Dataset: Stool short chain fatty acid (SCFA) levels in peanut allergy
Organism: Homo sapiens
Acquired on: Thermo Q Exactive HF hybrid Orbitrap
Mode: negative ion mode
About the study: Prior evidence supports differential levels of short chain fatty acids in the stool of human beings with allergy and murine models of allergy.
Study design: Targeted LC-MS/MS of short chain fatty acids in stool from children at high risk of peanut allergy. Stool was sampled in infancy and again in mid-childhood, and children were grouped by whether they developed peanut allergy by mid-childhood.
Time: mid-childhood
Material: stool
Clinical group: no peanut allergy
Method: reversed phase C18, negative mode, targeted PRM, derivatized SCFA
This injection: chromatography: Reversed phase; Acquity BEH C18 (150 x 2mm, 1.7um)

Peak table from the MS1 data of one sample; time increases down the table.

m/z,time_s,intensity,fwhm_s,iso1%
235.9918,523,7.5e3,3,-
283.8562,523,4.4e3,21,-
174.9961,523,5.0e3,6,-
234.9342,523,4.8e3,59,-
237.9075,523,4.0e3,39,-
379.8213,523,3.8e3,6,-
170.9847,524,8.5e3,54,-
465.1541,524,8.0e3,3,-
219.9498,524,6.2e3,60,-
325.0967,524,4.0e3,6,-
157.8716,524,7.3e3,5,-
251.1290,524,4.9e3,2,-
279.0852,524,9.5e3,14,-
312.0865,525,7.9e3,3,-
171.8312,525,5.3e3,2,-
311.8522,525,3.5e3,16,-
198.0928,525,1.3e4,3,-
196.9465,525,1.2e4,13,-
159.8686,525,3.9e3,4,-
340.8864,525,3.7e3,16,-
212.1006,525,8.1e3,14,-
217.1635,526,4.8e3,2,-
193.0865,526,3.6e3,8,-
310.8624,526,3.6e3,12,-
244.9854,526,6.1e3,59,-
365.8894,526,4.9e3,10,-
162.9817,526,3.9e3,44,-
280.0941,527,3.9e3,3,-
234.1580,527,4.7e3,59,-
196.9214,528,8.7e3,61,-
182.1378,528,6.6e3,3,-
160.9819,528,3.8e3,2,-
156.9245,528,3.5e3,6,-
171.8313,528,6.4e3,5,-
356.1117,528,6.4e3,3,-
465.1280,528,5.1e3,3,-
462.8797,529,3.9e3,16,-
327.8595,529,3.8e3,7,-
379.9222,529,3.7e3,3,-
249.0320,529,8.4e3,3,-
